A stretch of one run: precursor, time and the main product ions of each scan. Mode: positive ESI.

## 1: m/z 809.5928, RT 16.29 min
109.065 5
125.000 4
155.070 14
184.073 100
185.077 9
805.594 4
806.599 3
809.594 15

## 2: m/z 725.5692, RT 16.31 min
111.042 4
169.084 12
184.073 4
324.254 4
345.240 11
374.280 100
375.283 24
376.289 3
725.570 87

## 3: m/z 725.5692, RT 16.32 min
111.042 3
169.084 11
345.241 11
374.280 100
375.283 23
376.287 3
725.570 85

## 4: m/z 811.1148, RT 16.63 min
99.044 3
184.073 100
185.077 6
189.112 10
190.109 4
398.229 16

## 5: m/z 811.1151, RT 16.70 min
99.044 5
157.086 4
184.073 100
185.076 6
189.112 17
190.109 5
398.230 20
399.232 4
808.590 3

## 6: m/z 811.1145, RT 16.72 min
99.044 5
157.086 4
184.073 100
185.076 5
189.112 16
190.110 4
398.230 18
399.233 4

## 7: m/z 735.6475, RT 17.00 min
111.042 17
123.042 3
125.057 7
184.073 65
185.076 4
379.319 100
380.322 22
381.326 3

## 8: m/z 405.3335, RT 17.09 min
327.229 7
405.334 100

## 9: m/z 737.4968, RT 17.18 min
86.096 3
125.000 3
184.073 100
185.076 7
734.570 16
735.574 9
737.498 19

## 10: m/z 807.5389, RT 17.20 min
86.097 4
104.107 6
125.000 4
184.073 100
185.076 7
804.592 11
805.595 7
807.540 43

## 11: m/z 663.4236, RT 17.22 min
95.086 3
107.049 3
109.102 2
278.285 11
523.474 15
524.476 6
548.544 3
624.437 3
642.445 9
642.526 4
643.450 3
663.425 100

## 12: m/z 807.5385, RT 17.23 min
86.097 4
104.107 6
125.000 4
184.073 100
185.077 7
804.591 10
805.595 7
807.540 47

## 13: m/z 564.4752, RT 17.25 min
86.097 26
98.984 8
104.107 100
105.110 5
125.000 32
166.063 6
184.074 79
185.077 5
564.476 33

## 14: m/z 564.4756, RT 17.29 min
86.097 20
98.985 5
104.107 100
105.111 6
125.000 32
184.073 80
564.476 78

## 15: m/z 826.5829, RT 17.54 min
104.107 11
125.000 4
152.070 4
168.078 4
184.073 100
185.077 4
476.302 3
536.444 4
826.583 25

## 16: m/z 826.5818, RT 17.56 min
104.107 10
125.000 3
184.073 100
185.078 3
536.446 3
826.582 13

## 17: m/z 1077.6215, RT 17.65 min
527.316 10
528.319 9
529.318 3
530.317 1
1056.643 4
1057.643 3
1058.645 1
1077.622 100

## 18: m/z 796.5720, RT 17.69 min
86.097 3
184.073 100
185.076 6
386.305 4
566.460 3
580.473 6
581.478 3
694.506 6
796.574 38

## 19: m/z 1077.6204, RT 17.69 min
527.315 11
528.319 10
529.319 3
1056.642 4
1057.639 2
1075.606 2
1077.621 100

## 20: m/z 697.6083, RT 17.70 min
115.087 7
144.101 12
162.113 56
163.116 5
266.285 9
278.285 31
279.288 9
336.326 7
352.322 5
380.317 5
422.364 6
679.599 15
680.603 6
694.619 10
697.610 100

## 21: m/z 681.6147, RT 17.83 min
115.087 3
144.102 7
162.113 39
163.115 3
264.269 5
266.285 8
278.285 74
279.288 16
292.301 2
336.327 12
337.329 3
352.323 11
353.326 3
380.317 5
422.365 3
439.392 2
502.500 2
560.540 2
576.537 4
619.616 3
663.606 7
664.610 3
681.616 100

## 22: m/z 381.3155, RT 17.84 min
145.101 6
155.086 7
173.096 100
174.100 17
363.305 6
364.313 4
381.316 75

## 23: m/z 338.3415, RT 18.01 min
118.086 14
124.087 14
132.102 11
162.114 4
179.004 3
228.196 3
261.132 3
274.275 3
310.312 4
324.254 6
338.343 100

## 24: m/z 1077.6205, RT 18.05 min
527.316 7
528.319 6
529.317 2
1056.643 3
1057.643 2
1058.643 1
1077.622 100

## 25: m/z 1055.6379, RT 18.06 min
527.316 100
528.319 30
529.318 8
1055.640 19

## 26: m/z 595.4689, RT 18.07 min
167.067 2
264.170 2
491.386 3
537.429 55
538.432 19
539.438 2
593.455 22
595.470 100

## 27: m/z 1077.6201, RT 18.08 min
527.316 10
528.319 8
529.317 3
530.318 1
1056.642 3
1057.643 2
1058.642 1
1077.621 100

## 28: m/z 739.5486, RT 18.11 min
184.073 12
375.251 42
376.254 9
389.267 48
390.270 11
403.283 5
739.550 100

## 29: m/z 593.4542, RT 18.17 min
491.387 17
492.389 6
505.400 7
537.429 5
593.454 100

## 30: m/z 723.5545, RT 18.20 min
111.042 10
123.043 5
125.057 5
271.204 12
373.272 6
721.540 5
723.555 100

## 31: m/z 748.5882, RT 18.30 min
184.073 100
185.076 6
351.290 4
746.630 12
748.585 14

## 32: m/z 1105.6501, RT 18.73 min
527.316 1
528.318 1
555.347 1
556.350 1
1105.655 100

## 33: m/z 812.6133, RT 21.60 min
86.096 9
146.981 67
184.072 100
607.564 9
629.546 7
812.610 40

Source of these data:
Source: Discodermia (sponge)
Preparation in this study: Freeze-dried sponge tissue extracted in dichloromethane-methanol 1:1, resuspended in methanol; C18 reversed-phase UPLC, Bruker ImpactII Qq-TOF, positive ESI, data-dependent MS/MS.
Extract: dichloromethane-methanol (1:1)
Method: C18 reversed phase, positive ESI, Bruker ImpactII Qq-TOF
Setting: Solomon Islands
Material: frozen sponge tissue
Study: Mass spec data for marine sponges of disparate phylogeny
